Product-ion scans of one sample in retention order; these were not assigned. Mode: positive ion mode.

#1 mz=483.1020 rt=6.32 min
113.1155	46
114.0906	94
149.0191	77
149.0260	126
151.0698	42
166.1237	91
207.0573	60
207.0661	349
208.0635	42
229.0495	999
230.0547	80
247.2064	45
251.0920	61
301.2626	55
387.2056	68
421.2310	41
424.2083	59
424.2947	80
427.1807	52
439.2227	43
439.3761	47
465.2172	51

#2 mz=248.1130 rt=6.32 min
77.0430	78
91.0564	789
129.0651	44
143.0920	77
159.1140	43
166.0922	61
192.0855	53
194.1045	74
204.0814	311
205.0856	128
205.0955	161
218.0947	737
218.1086	196
219.1063	671
220.1108	113
220.1259	55
220.1866	46
220.8763	46
232.1063	90
233.0468	96
233.1223	999
234.1228	108

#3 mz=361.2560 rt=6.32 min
151.1281	16
179.1185	409
180.1240	22
197.1303	327
198.1318	21
261.1962	49
279.2067	999
280.2098	131
321.2110	25

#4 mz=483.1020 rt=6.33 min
118.1001	76
149.0253	165
195.1270	80
207.0665	482
208.0711	156
210.1584	97
213.1931	101
229.0515	999
251.0981	131
266.2244	127
268.2239	112
282.1915	80
282.2045	231
299.2498	91
317.1119	99
319.0677	76
331.2591	84
369.1371	89
408.2534	93
448.2283	82
465.1613	132
483.1031	106

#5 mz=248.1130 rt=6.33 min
91.0541	668
113.0170	190
115.0563	158
125.0908	124
147.1297	150
151.1030	109
156.1755	161
162.0348	121
192.0929	109
198.0754	121
204.0881	202
205.0851	113
206.0974	179
218.1018	554
219.0819	187
219.1033	999
219.1214	314
220.0628	219
232.1115	233
233.0402	176
233.0954	211
233.1226	673

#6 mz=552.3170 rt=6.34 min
87.0443	45
89.0621	409
89.0713	68
91.0525	52
121.0662	999
122.0733	88
133.0875	507
134.0996	42
147.0794	46
147.0883	77
149.0974	42
165.0923	511
166.0956	45
177.1072	82
177.1198	88
209.1195	211
210.1217	60
221.1407	66
247.1720	46
253.1414	58
341.2687	42
498.8982	43

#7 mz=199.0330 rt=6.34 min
113.9711	26
115.0556	59
126.0481	24
128.0610	112
128.0691	51
129.0680	23
141.0706	63
153.0585	999
154.0642	271
155.0642	24
155.0874	24
156.0963	65
169.0620	55
169.0697	29
170.0596	275
170.0739	46
171.0551	27
171.0645	70
171.1052	30
183.0650	55
184.0561	24
184.0877	24

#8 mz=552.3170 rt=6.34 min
89.0621	439
90.0644	54
121.0650	970
122.0684	60
133.0845	498
133.0949	217
134.0867	55
147.0766	62
163.1195	51
165.0922	999
175.0987	75
177.1090	81
177.1168	77
193.1353	97
209.1126	150
209.1223	116
210.1202	67
211.1432	54
390.7485	50
469.2155	74
535.3193	61
552.3215	87

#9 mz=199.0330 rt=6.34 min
74.0991	38
126.0473	38
127.0569	84
128.0591	178
129.0654	83
141.0726	129
143.0847	35
152.0722	56
153.0590	999
154.0628	292
154.0754	69
155.0843	53
156.0980	39
157.1032	36
165.0744	61
170.0563	158
170.0654	193
170.0731	70
171.1195	40
183.0629	35
183.0860	46
184.0870	78

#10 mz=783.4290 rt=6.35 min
149.0235	10
207.0604	6
207.0706	5
386.1270	6
393.1438	5
395.0668	5
411.0341	16
411.0505	11
411.2013	13
412.0543	6
412.1963	7
413.0479	5
597.0632	5
751.0690	5
783.4347	999

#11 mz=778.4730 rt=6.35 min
89.0592	66
133.0808	63
133.0882	279
177.1112	100
177.1210	82
215.1286	999
216.1396	83
259.1541	245
303.1832	412
347.2053	199
348.2259	53
391.2311	69
392.2500	58
435.2632	80
523.3087	69
611.3603	59
655.3890	64
743.4420	446
744.4542	123
761.2498	67
761.4501	193
778.4757	785

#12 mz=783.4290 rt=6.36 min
149.0236	8
207.0627	9
411.0418	49
411.1811	17
412.0447	6
412.2025	16
493.5658	6
560.0564	7
617.0992	7
783.4340	999

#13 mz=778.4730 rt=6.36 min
89.0588	94
133.0851	105
177.1126	83
215.1285	999
216.1338	76
219.1226	55
259.1536	287
303.1780	248
347.2055	348
353.2095	62
391.2277	60
435.2599	69
479.2901	76
523.3162	114
562.2192	96
567.3355	70
743.4337	207
743.4639	104
744.4483	191
761.4305	61
761.4620	120
778.4828	891

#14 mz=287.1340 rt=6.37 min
128.0632	54
129.0676	72
131.0889	84
149.0201	86
168.0029	52
168.0955	67
175.0755	236
183.1158	50
189.0942	257
191.0790	52
196.0908	67
199.1158	94
203.0920	50
204.9796	412
204.9921	168
211.1119	999
212.1144	105
213.1080	50
218.1029	54
218.1334	64
227.1390	61
251.1416	82

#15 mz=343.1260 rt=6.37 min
145.0592	159
183.0948	166
199.0707	202
201.0557	236
211.0758	240
214.1200	134
217.1104	115
219.0630	196
220.9532	521
225.1710	129
241.0490	999
241.0610	359
241.0938	149
242.0471	160
242.0553	264
255.0643	258
259.0973	321
265.1194	135
283.1364	137
297.1443	412
297.1581	276
298.1547	127

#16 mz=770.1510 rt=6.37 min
189.0530	50
207.0666	92
207.0826	39
208.0695	57
293.2100	37
327.1733	30
395.0780	672
396.0787	999
397.0788	878
398.0759	260
398.0952	133
439.2419	44
634.3187	41
727.2622	30
727.3320	57
731.3101	35
752.1166	242
752.1409	424
752.5309	50
753.1286	116
753.1534	140
770.1522	225

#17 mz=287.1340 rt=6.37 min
121.0285	123
129.0717	101
147.0462	149
149.0229	532
160.9914	177
166.0842	162
167.9979	145
168.0879	111
171.0797	142
171.0917	132
175.0754	160
183.1201	168
189.1002	176
196.0951	98
204.9753	244
204.9861	490
207.0656	184
211.1128	999
212.1197	154
222.1100	84
251.1441	221
257.1535	88

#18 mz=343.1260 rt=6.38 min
183.0525	225
189.0551	260
189.0959	270
197.0941	273
198.1018	388
201.0896	219
213.0950	205
220.9516	460
229.1250	539
239.1628	361
239.1763	210
241.0446	551
241.0593	999
242.0546	325
247.0972	361
259.0976	454
265.1245	210
283.1719	202
297.1488	421
297.1694	230
315.1535	339
325.1438	288

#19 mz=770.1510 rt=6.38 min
207.0659	253
208.0616	63
217.1145	55
384.1893	56
395.0500	73
395.0767	543
396.0794	999
397.0785	638
398.0795	231
439.2253	53
545.0698	87
546.0751	64
603.1487	155
605.1227	76
610.7242	66
680.1982	84
698.8768	76
752.1188	386
752.1520	230
752.9502	74
753.1201	201
770.1580	348

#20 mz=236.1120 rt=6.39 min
111.0173	37
154.0290	130
178.0813	36
179.0903	55
180.0932	46
193.1022	50
194.1040	59
206.0937	58
206.1026	43
207.0795	37
220.1116	194
221.0959	120
221.1211	999
222.1012	137
222.1246	99
234.1343	51
236.1128	101

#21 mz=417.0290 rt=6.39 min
97.1058	82
107.0869	68
124.0470	68
143.0835	68
149.0182	99
149.0247	98
171.0096	410
185.0610	65
191.1122	65
193.0631	76
207.0658	126
219.1202	203
229.0486	999
229.0868	88
251.0314	148
300.3305	82
304.1177	76
304.7539	82
314.1902	98
372.3120	68
377.1895	86
377.2363	130

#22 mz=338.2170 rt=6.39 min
143.0878	606
173.1022	438
209.1034	466
209.1151	971
211.1062	427
211.1226	774
219.9102	999
221.1423	561
248.2283	404
257.1664	528
258.1095	460
279.1422	584
281.1572	528
281.2149	427
284.1200	640
295.1707	673
303.1355	393
306.0755	415
320.2120	562
322.1570	730
323.2300	741
338.2128	718

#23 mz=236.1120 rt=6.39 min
165.0715	40
179.0813	48
206.0919	58
206.1004	68
207.0957	34
219.1088	44
220.1138	132
220.1226	49
221.0932	103
221.1201	999
222.1053	83
222.1238	138
222.1377	52

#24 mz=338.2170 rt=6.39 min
99.0344	686
128.1099	313
131.0599	494
137.1312	384
151.1181	414
173.1462	535
209.0933	323
209.1119	464
222.0661	535
223.1456	363
232.1817	434
240.1919	454
251.1399	999
253.0975	645
258.1329	828
270.1089	635
299.1722	444
302.1881	454
311.0880	474
320.2109	545
320.2251	535
323.2301	615

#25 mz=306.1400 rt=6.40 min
92.0525	45
103.0208	29
106.0658	20
120.0472	20
121.0499	17
130.0404	17
133.0296	155
135.1246	21
138.1292	24
148.0400	999
149.0281	27
149.0432	93
157.1057	31
161.0623	26
163.1203	17
166.0505	41
180.1715	23
181.1839	19
185.0711	34
230.1181	532
231.1198	32
265.0433	22

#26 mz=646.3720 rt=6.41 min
99.0441	993
99.0811	371
133.0862	574
175.1096	406
187.1364	252
207.0597	273
309.1511	266
327.1995	322
331.1701	343
335.1454	310
335.1614	999
337.1015	343
471.2439	441
523.3980	266
551.0959	259
605.7422	315
615.3983	546
628.2669	364
629.3526	553
629.3912	588
637.9885	406
646.3760	990

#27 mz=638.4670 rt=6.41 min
152.0775	703
196.1829	765
378.3211	489
381.2960	510
410.3422	449
435.8170	510
444.7993	653
453.3090	673
464.1940	449
479.2897	500
481.3805	908
482.3762	866
488.8766	663
504.6051	612
508.4410	592
517.9208	816
538.4028	704
566.4464	999
573.9192	520
629.9674	958
630.4594	575
630.4834	549

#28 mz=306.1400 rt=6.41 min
105.0336	48
121.0330	35
121.1042	51
133.0276	130
133.0360	74
148.0396	999
149.0423	97
166.0515	99
180.1464	39
181.1092	35
186.0492	54
211.0488	44
225.1624	35
230.1194	694
231.1221	50
231.1341	35
237.1264	34
238.1163	48
261.2361	34
277.0827	38
277.1718	44
293.1221	37

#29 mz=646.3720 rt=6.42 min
81.0736	211
99.0472	999
117.0561	460
133.0932	419
143.1153	161
187.1379	164
205.1056	363
218.1404	197
273.1222	131
323.1909	150
369.1954	134
496.8445	322
538.7628	137
574.3725	146
584.9492	253
618.4207	304
625.5675	131
629.3739	502
630.3817	250
638.9586	134
640.4554	206
646.3814	480

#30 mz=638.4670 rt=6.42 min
114.0896	351
114.0955	288
199.1215	309
227.1576	386
228.1557	309
283.1318	350
358.7963	257
378.3252	329
409.3213	360
453.3830	401
465.8979	417
481.8732	273
492.3901	417
509.4134	803
529.4019	355
566.4466	355
566.9472	288
572.9447	561
629.4794	844
629.9754	999
630.4696	479
630.9248	275

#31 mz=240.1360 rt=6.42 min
142.0805	132
143.0900	118
152.0625	157
165.0736	322
167.0821	114
169.0624	113
182.0919	194
182.1122	97
184.1140	192
185.1167	148
195.0804	999
208.0926	210
210.1246	171
210.1362	249
211.1285	178
211.1572	118
223.0758	541
223.0930	170
223.1299	111
224.1485	205
225.1548	273
226.1592	113

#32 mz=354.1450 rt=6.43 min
100.1122	55
105.0718	55
164.8732	51
176.1644	71
192.0160	46
210.1574	55
223.1116	999
227.1455	48
251.1031	62
265.2363	63
269.1209	369
269.1478	48
269.1902	72
270.1148	51
283.1880	79
293.1462	49
294.2487	44
295.1750	51
297.0411	54
319.2390	71
337.1334	75
337.1844	77

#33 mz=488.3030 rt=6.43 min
99.0465	47
149.0213	60
171.0603	50
189.0670	43
207.0652	245
208.0714	47
209.1317	136
238.0681	81
247.1043	34
255.2155	40
265.1087	999
265.1211	288
266.1082	103
267.1849	34
273.7120	47
313.1768	45
325.1634	50
415.7867	57
446.1979	50
453.1708	67
454.1759	56
470.2404	64

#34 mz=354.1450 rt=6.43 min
125.0830	27
139.0364	45
149.0246	29
163.1166	84
200.0836	32
212.1198	41
223.1120	999
235.1121	28
251.1081	38
254.8662	44
255.1492	32
268.1381	31
269.1154	185
269.1292	66
273.0823	28
281.1445	56
293.1498	28
295.1353	28
295.1631	26
297.0367	36
337.1280	26
340.2120	49

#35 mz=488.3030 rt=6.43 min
109.1013	99
114.0915	44
127.1181	76
149.0257	98
177.1015	41
181.1333	67
207.0619	268
207.0758	149
208.0666	74
256.0766	80
265.1091	999
266.1059	98
266.2083	48
297.2104	82
384.7012	66
409.2692	43
426.1986	66
430.2097	111
443.2073	69
453.1817	49
453.2292	75
473.1308	68

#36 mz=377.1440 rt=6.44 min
116.0538	137
189.0541	154
202.1911	150
219.0746	141
232.0966	163
249.1092	183
251.1415	239
255.1140	127
268.1631	163
281.1211	137
293.1671	157
300.1790	141
303.1343	999
306.1752	121
310.9010	163
314.2111	127
315.1460	141
336.1915	405
337.1989	199
341.2056	121
359.3087	141
362.1458	190

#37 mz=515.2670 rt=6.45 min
103.0765	54
117.0912	253
121.0627	45
175.1346	87
280.2068	999
281.2157	202
314.2336	49
390.3125	53
418.3678	77
426.2580	49

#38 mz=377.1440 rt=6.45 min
128.1261	400
131.0915	433
147.1145	422
149.0343	500
150.0950	388
161.0670	677
173.1073	710
189.0957	634
227.1695	366
229.0656	377
251.1394	522
268.1381	388
269.2182	577
271.1415	422
281.8864	366
286.7545	388
292.1762	366
296.0430	411
336.2399	966
337.1378	999
337.1738	511
337.1874	488

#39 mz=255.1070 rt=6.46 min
91.0557	69
119.0916	47
129.0686	63
131.0861	170
147.0820	86
154.0771	52
155.0864	52
169.0998	99
171.0817	212
173.0602	80
175.0750	999
176.0765	42
182.1171	60
183.1139	51
189.0917	232
204.0949	41
207.0835	127
211.1479	81
222.1053	359
223.1053	53
237.1276	865
238.1320	96

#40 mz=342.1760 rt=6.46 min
91.0607	26
119.0881	47
157.0661	29
169.0641	188
169.0743	91
170.0656	46
183.0824	40
209.1241	29
209.1416	42
211.0753	55
223.1294	28
237.1283	26
241.0945	41
257.0921	32
260.1352	40
279.1446	65
281.1539	999
282.1575	158
324.1649	55
324.1856	50
324.1997	99
325.1935	47

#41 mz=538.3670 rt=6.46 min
87.0434	237
114.0924	183
114.0975	275
131.0776	214
149.0332	182
149.1008	237
175.0512	392
183.1102	210
185.0435	273
224.0530	178
228.1604	262
312.1947	200
356.9343	191
393.2938	191
397.3131	205
411.2865	235
417.3571	219
438.2984	683
439.2824	237
456.2976	391
456.3134	999
462.3919	269

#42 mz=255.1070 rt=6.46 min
91.0559	84
105.0714	51
116.0636	66
128.0614	47
129.0706	90
131.0860	160
147.0804	76
155.0829	53
167.0873	55
169.1021	85
171.0807	236
173.0599	73
175.0759	999
176.0798	53
183.1171	59
189.0912	197
189.1024	46
207.0827	80
211.1461	61
222.1040	321
237.1281	804
238.1308	101

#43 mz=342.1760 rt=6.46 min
157.0609	44
159.1176	41
169.0667	399
171.1100	52
183.0841	74
189.0902	63
193.1136	41
199.1160	44
211.0818	75
237.1273	69
241.0833	60
251.1493	84
257.0815	132
257.0923	65
261.1315	53
279.1365	96
281.1289	45
281.1552	999
282.1581	179
285.2060	58
324.1923	149
342.1713	73

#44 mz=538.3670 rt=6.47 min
149.0306	211
219.0805	381
228.1605	163
305.1049	144
323.0487	189
340.1950	237
382.2993	207
391.9865	170
393.2726	211
411.2922	577
412.2990	237
417.8206	233
421.2448	155
439.3300	244
455.0666	203
456.2874	148
456.3129	999
475.3063	466
508.2600	252
521.0540	216
521.0684	195
522.2947	174

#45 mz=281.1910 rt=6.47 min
72.0463	22
82.0288	23
83.0881	57
100.0400	999
159.0873	17
180.0887	20
181.1347	32
182.1174	561
182.1277	126
183.0851	19
183.1178	53
196.0965	22
202.0513	25
203.0591	18
211.0752	36
211.1128	266
212.1157	42
221.1006	32
223.1165	37
225.1269	20
250.1383	20
266.1328	63

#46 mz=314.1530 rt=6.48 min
175.0767	160
183.1184	116
185.0964	127
198.1089	193
199.0723	126
199.1212	232
208.1216	180
211.1108	999
211.1205	414
212.1175	592
213.1263	200
213.1459	241
224.1226	117
225.1310	296
228.1070	179
236.1118	134
237.1267	428
251.1478	150
254.1272	341
279.1756	167
282.1643	181
297.1829	127

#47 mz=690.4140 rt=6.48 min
89.0582	122
99.0452	999
117.0554	202
133.0801	178
133.0892	393
143.1107	67
161.0856	270
177.1154	119
187.1321	74
205.1068	145
215.1312	90
231.1290	85
249.1393	123
265.1678	97
293.1597	78
391.2261	85
435.2604	85
575.3414	89
585.3611	66
673.3945	789
673.4334	94
674.4023	364

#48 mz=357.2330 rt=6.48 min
79.0634	478
113.0297	425
114.0928	263
128.1432	538
135.0817	293
138.1325	491
154.1653	432
157.0756	604
187.0672	287
195.1473	431
201.1281	323
203.1118	290
212.1605	358
215.1825	383
237.1393	305
239.1760	668
243.1785	377
259.1780	508
269.1633	562
279.2447	263
327.1580	999
340.1960	286

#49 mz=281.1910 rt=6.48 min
83.0861	91
99.0546	46
100.0399	999
101.0462	45
151.0653	54
182.1188	618
182.1286	132
183.1195	64
195.1165	33
196.0881	37
208.0867	46
211.0789	47
211.1115	530
211.1617	36
212.1194	92
221.0906	33
223.1106	33
225.1526	52
235.1162	38
235.1544	45
251.1070	37
266.1217	80

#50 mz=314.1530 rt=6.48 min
95.0881	207
143.0824	198
157.1025	161
171.0823	204
175.0825	292
197.1000	182
198.0974	321
199.1104	229
209.0854	134
210.1094	243
211.1110	999
212.1137	266
212.1261	260
213.1225	417
213.1358	254
215.1081	138
225.1269	399
228.1150	165
237.1243	152
296.1634	148
297.1764	146
297.1881	370

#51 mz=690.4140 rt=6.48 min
89.0599	158
99.0412	352
99.0474	700
100.1098	96
117.0554	158
117.0665	101
131.0743	121
133.0758	99
133.0828	121
133.0902	103
177.1130	236
210.1550	153
231.1632	209
293.1603	167
326.2231	134
479.2816	127
668.8353	127
673.3987	999
674.4039	299
674.4340	118
683.0359	132
690.4094	318

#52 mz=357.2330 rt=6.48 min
91.0555	112
128.1431	382
154.1205	115
167.0882	125
171.0887	155
183.1244	165
185.1003	153
188.0389	115
197.1667	394
211.0795	123
214.1438	153
215.1702	118
215.1800	128
239.1740	155
252.0782	135
261.1129	133
276.1396	115
313.2571	226
327.1580	999
328.1534	188
339.1715	198
340.2451	120

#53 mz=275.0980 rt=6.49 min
77.0392	134
91.0539	525
105.0334	999
105.0739	222
111.0812	186
111.0886	185
129.0746	124
141.0671	170
141.0748	346
142.0755	125
143.0862	263
155.0800	206
155.0911	383
169.1014	162
171.1198	143
173.0912	158
178.1306	120
183.1187	287
201.1293	316
211.1124	296
211.1264	147
230.0940	149

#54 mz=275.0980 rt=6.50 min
77.0402	88
91.0552	382
105.0354	999
105.0671	79
105.0741	85
111.0818	160
131.0866	205
143.0902	163
145.0307	172
145.0990	80
155.0810	187
155.0899	111
159.0840	80
168.0935	91
171.0774	141
178.0825	80
182.0700	81
183.1124	89
183.1223	103
203.0872	112
211.1131	247
229.1275	153

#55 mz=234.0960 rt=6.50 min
91.0587	209
119.0936	278
120.0396	306
127.0543	349
128.0620	424
129.0726	849
131.0861	231
133.0294	203
136.0727	207
148.1105	212
152.0364	339
161.0494	259
165.0692	203
192.0806	212
192.0968	657
202.0760	269
205.0990	226
207.1149	320
218.1084	528
219.1099	330
220.0869	999
220.1289	349

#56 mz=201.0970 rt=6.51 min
77.0386	237
80.0618	284
91.0548	999
105.0325	878
105.0703	263
115.0527	447
117.0672	699
128.0609	452
128.0694	279
129.0649	526
131.0862	573
141.0749	359
142.0798	663
143.0834	260
143.0915	277
153.0660	413
153.0765	403
155.0869	331
159.1242	573
168.0854	200
172.0940	325
172.1168	257

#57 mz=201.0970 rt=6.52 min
77.0389	147
91.0541	999
105.0336	437
115.0555	93
117.0686	282
128.0587	150
128.0654	185
129.0712	117
131.0873	292
142.0836	96
144.0620	135
144.0934	84
145.1034	135
153.0684	273
157.0633	112
167.0816	152
168.0918	93
171.0843	91
172.1159	114
175.0588	93
177.0693	163
186.1274	105

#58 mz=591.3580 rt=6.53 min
89.0606	530
133.0876	830
135.0836	397
166.0871	482
233.1192	506
248.1683	469
269.1561	397
293.1682	734
306.1264	542
306.2888	421
310.2002	409
310.2456	999
341.2344	446
349.2030	843
379.7846	662
397.1669	446
407.8069	518
429.9713	457
470.8736	385
520.4051	999
520.8913	933
574.3207	506

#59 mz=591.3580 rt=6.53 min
113.1156	324
124.0765	316
133.0882	763
149.1015	578
211.1064	400
229.1678	438
276.1755	429
285.1055	289
296.1781	289
322.2160	377
341.1291	578
341.2594	342
428.2112	289
433.2640	578
435.3242	631
445.2530	298
461.1627	394
463.3570	999
500.8718	386
519.8741	324
520.8918	570
582.4337	648

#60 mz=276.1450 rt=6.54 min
194.1011	81
195.1017	54
204.0819	37
205.0851	38
205.0965	39
206.0954	46
208.1145	38
218.0970	301
219.1022	106
219.1137	38
220.1102	109
220.1216	50
221.1181	55
232.1158	100
233.1205	132
233.1285	43
234.1267	59
246.1276	409
247.1348	54
260.1461	197
261.1527	999
262.1551	180

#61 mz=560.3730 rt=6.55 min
81.0731	133
99.0797	126
99.0858	303
100.0749	153
117.0920	999
133.0868	167
147.1087	143
175.1311	693
175.1416	193
219.1834	130
291.2214	300
311.2168	170
347.2834	191
353.2684	153
387.1477	194
393.7779	205
397.1709	371
398.1709	136
399.2018	164
533.8066	181
553.2240	126
553.2994	198

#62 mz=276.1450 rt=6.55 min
194.0973	100
195.1062	116
195.1189	43
205.0902	56
206.1020	59
208.1188	53
218.0974	505
219.0974	85
219.1084	108
220.1064	75
220.1144	162
221.1165	92
231.1085	51
232.1149	179
233.1213	150
246.1273	457
247.1417	38
248.1491	51
260.1431	48
261.1525	999
262.1340	67
262.1537	183

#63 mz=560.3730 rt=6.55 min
114.0948	352
115.0763	144
117.0897	887
117.0971	999
133.0914	301
175.1397	544
195.1213	165
227.1716	158
233.1703	144
249.0842	154
276.7273	165
291.2246	240
347.1467	136
365.1630	179
388.2837	147
396.7878	158
397.1644	129
398.1632	262
444.8196	129
459.2444	129
510.3033	187
513.3115	491

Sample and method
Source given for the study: cover crops
Preparation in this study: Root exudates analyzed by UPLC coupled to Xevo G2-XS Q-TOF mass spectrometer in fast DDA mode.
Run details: material: root exudate
Title: CoverCrop RootExudates LCMS/MS DDA
Accession: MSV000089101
